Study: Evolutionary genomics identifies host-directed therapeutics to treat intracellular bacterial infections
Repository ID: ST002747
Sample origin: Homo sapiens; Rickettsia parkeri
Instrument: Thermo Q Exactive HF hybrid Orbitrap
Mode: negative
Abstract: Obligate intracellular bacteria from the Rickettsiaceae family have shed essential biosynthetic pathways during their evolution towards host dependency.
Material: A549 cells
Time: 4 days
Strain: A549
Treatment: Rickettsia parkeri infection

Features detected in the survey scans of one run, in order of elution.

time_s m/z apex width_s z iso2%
251 726.265 4.7e5 3 1 -
251 555.401 2.7e5 3 1 -
251 717.248 5.4e5 3 1 -
252 940.568 1.4e6 3 1 14
252 820.572 1.3e6 3 1 18
252 823.542 6.8e5 4 1 -
252 559.347 2.9e5 7 - -
252 714.273 2.8e5 2 - -
252 700.257 2.0e5 3 - -
252 639.521 1.8e5 8 - -
252 301.789 7.1e5 2 - -
252 644.439 5.6e5 7 - -
252 692.487 2.3e5 4 1 -
253 706.467 6.3e5 4 1 -
253 1356.799 5.2e5 3 1 42
253 867.539 4.6e5 4 1 -
253 701.253 3.9e5 4 - -
253 698.278 3.8e5 3 - -
253 684.263 3.4e5 3 - -
253 681.567 2.5e5 14 - -
253 643.435 1.2e6 10 - -
253 734.499 1.0e6 4 - -
253 721.486 3.3e5 3 - -
253 758.535 2.0e5 5 1 -
254 806.499 1.2e6 3 - -
254 832.572 3.0e5 7 - -
254 485.363 2.4e5 3 - -
254 745.547 2.0e5 3 - -
254 757.315 4.2e5 4 - -
254 740.326 3.8e5 4 1 -
255 853.522 6.4e5 4 1 -
255 903.562 1.8e5 4 - -
255 889.506 4.0e5 3 - -
255 754.341 3.6e5 4 - -
255 989.539 2.4e5 4 - -
256 1153.722 5.4e5 4 1 28
256 1580.026 2.4e5 5 1 -
256 1518.025 1.8e5 4 - -
257 1544.042 5.7e5 4 1 60
257 927.537 5.2e5 4 1 -
257 810.536 5.1e5 4 1 -
257 672.416 3.0e5 21 - -
257 871.444 2.3e5 6 - -
257 754.465 7.3e5 4 1 -
257 1591.003 6.0e5 3 1 -
257 773.310 2.8e5 4 - -
257 830.341 2.5e5 3 - -
257 280.236 1.9e5 13 - -
257 809.537 5.1e5 2 - -
257 770.336 2.2e5 4 - -
257 925.507 1.8e5 2 - -
258 756.320 3.0e5 5 - -
258 901.507 2.1e5 4 - -
258 915.522 8.1e5 4 1 -
258 939.523 7.6e5 7 1 -
258 459.327 3.1e5 6 - -
258 411.384 2.9e5 12 - -
259 1567.006 4.4e5 6 1 -
259 658.446 1.9e5 2 - -
259 693.470 5.5e5 3 - -
260 871.551 1.3e6 4 1 21
260 692.488 9.2e5 4 - -
260 646.302 7.2e5 3 1 -
260 239.059 5.8e5 5 - -
260 736.331 5.4e5 3 - -
260 803.198 3.8e5 3 - -
260 804.198 3.2e5 5 1 -
260 1593.018 3.1e5 10 - -
260 223.028 6.0e5 4 - -
260 666.472 4.9e5 3 1 -
260 465.326 4.5e5 39 - -
260 678.472 4.4e5 4 - -
260 1594.045 4.4e5 4 - -
260 652.456 3.8e5 3 - -
260 316.104 2.3e5 17 - -
260 781.484 2.0e5 3 - -
260 775.561 3.1e5 3 1 -
260 669.451 2.9e5 13 - -
260 329.248 1.9e5 15 - -
260 365.343 1.9e5 7 - -
261 344.135 5.4e5 37 - -
261 742.305 3.4e5 2 - -
261 508.373 2.3e5 32 - -
261 277.217 1.9e5 22 - -
261 1595.054 4.1e5 4 1 -
261 728.290 4.1e5 3 1 -
261 546.383 3.9e5 3 - -
261 1491.994 3.5e5 4 1 -
261 1465.974 2.6e5 8 1 -
261 679.475 1.9e5 4 - -
261 983.460 1.8e5 4 - -
261 896.538 1.8e5 12 - -
262 965.537 7.6e5 5 1 22
262 220.884 6.3e5 5 - -
262 1542.023 4.1e5 4 1 -
262 221.142 2.4e5 6 - -
262 1570.050 1.8e5 10 - -
262 755.300 1.6e6 8 - -
262 220.891 4.4e5 6 - -
262 221.135 3.6e5 6 - -
262 951.521 2.4e5 3 - -
262 1555.014 2.1e5 5 1 -
262 705.568 1.9e5 4 - -
263 1051.254 3.0e5 3 - -
263 1518.012 2.7e5 8 - -
263 819.519 2.6e5 3 - -
263 654.540 2.3e5 10 - -
264 794.557 3.0e5 3 - -
264 331.265 1.9e5 3 - -
264 1558.067 6.3e5 3 1 46
264 651.521 3.6e5 38 - -
264 801.538 5.2e5 3 - -
264 1409.093 4.0e5 2 - -
264 1508.053 3.7e5 3 - -
264 281.257 2.2e5 4 - -
265 659.512 1.5e6 4 1 -
265 1433.033 7.8e5 3 1 39
265 301.795 7.6e5 4 - -
265 1519.022 2.1e5 5 - -
265 590.419 7.9e5 4 1 -
265 425.364 3.6e5 8 - -
265 1407.016 3.4e5 3 1 -
265 815.555 3.3e5 4 - -
265 762.512 2.9e5 6 - -
265 895.535 2.7e5 15 - -
266 769.504 1.1e6 4 1 -
266 787.534 1.0e6 15 - -
266 1534.069 3.4e5 2 1 -
266 736.525 2.8e5 4 - -
266 505.353 2.3e5 11 - -
266 423.275 1.9e5 7 - -
266 451.309 2.5e5 27 - -
266 817.525 2.2e5 4 - -
266 1569.042 2.1e5 2 - -
267 867.540 6.4e5 4 1 -
267 780.480 6.4e5 6 1 -
267 389.342 9.6e5 4 1 -
267 590.256 7.4e5 3 - -
267 584.300 5.1e5 4 - -
267 837.549 3.1e5 9 - -
267 903.560 2.0e5 4 - -
267 633.344 1.9e5 4 - -
268 941.539 3.4e5 3 - -
268 788.537 3.4e5 15 - -
268 756.303 2.9e5 5 - -
268 338.197 2.6e5 21 - -
268 509.351 2.6e5 8 - -
268 359.153 2.2e5 17 - -
268 256.083 2.0e5 5 - -
268 596.379 1.8e5 3 - -
268 830.340 4.2e5 3 - -
268 394.263 3.6e5 10 - -
268 466.303 2.7e5 9 - -
268 806.498 2.2e5 3 - -
268 325.311 2.0e5 4 - -
268 810.540 1.2e6 4 1 -
268 735.483 6.1e5 3 - -
268 684.462 4.6e5 6 1 -
268 848.602 4.4e5 3 - -
268 893.557 2.5e5 4 1 -
268 732.521 1.9e5 5 - -
268 732.446 1.8e5 2 - -
269 828.564 9.3e5 4 1 -
269 862.618 7.4e5 3 1 -
269 834.588 4.3e5 5 - -
269 820.572 3.4e5 3 - -
269 675.390 2.7e5 6 1 -
269 898.556 2.3e5 3 - -
270 351.327 4.5e5 4 - -
270 804.504 2.5e5 3 - -
270 818.519 2.4e5 3 - -
270 413.291 2.1e5 24 - -
270 1537.035 1.9e5 4 - -
270 836.547 6.1e5 8 - -
270 662.477 5.0e5 4 1 -
270 795.521 4.7e5 6 - -
270 827.557 3.8e5 5 - -
270 1423.053 2.6e5 2 - -
270 819.524 2.5e5 5 - -
270 1414.015 1.8e5 3 - -
271 685.527 1.3e6 4 1 11
271 720.503 6.1e5 3 - -
271 226.054 4.7e5 47 - -
271 1437.067 4.4e5 3 1 -
271 1534.061 3.0e5 3 1 -
271 808.573 2.9e5 3 - -
271 1448.071 2.3e5 4 - -
271 463.309 2.0e5 10 - -
271 453.395 2.0e5 5 - -
271 742.551 1.4e6 4 1 -
271 1497.047 3.0e5 3 - -
272 809.519 1.2e6 4 - -
272 753.543 5.6e5 4 1 -
272 1460.123 4.8e5 2 1 -
272 1459.051 3.8e5 4 - -
272 1560.079 3.3e5 4 1 -
272 841.570 3.1e5 4 1 -
272 488.360 2.1e5 16 - -
272 409.311 6.0e5 4 1 -
272 766.504 4.1e5 4 1 -
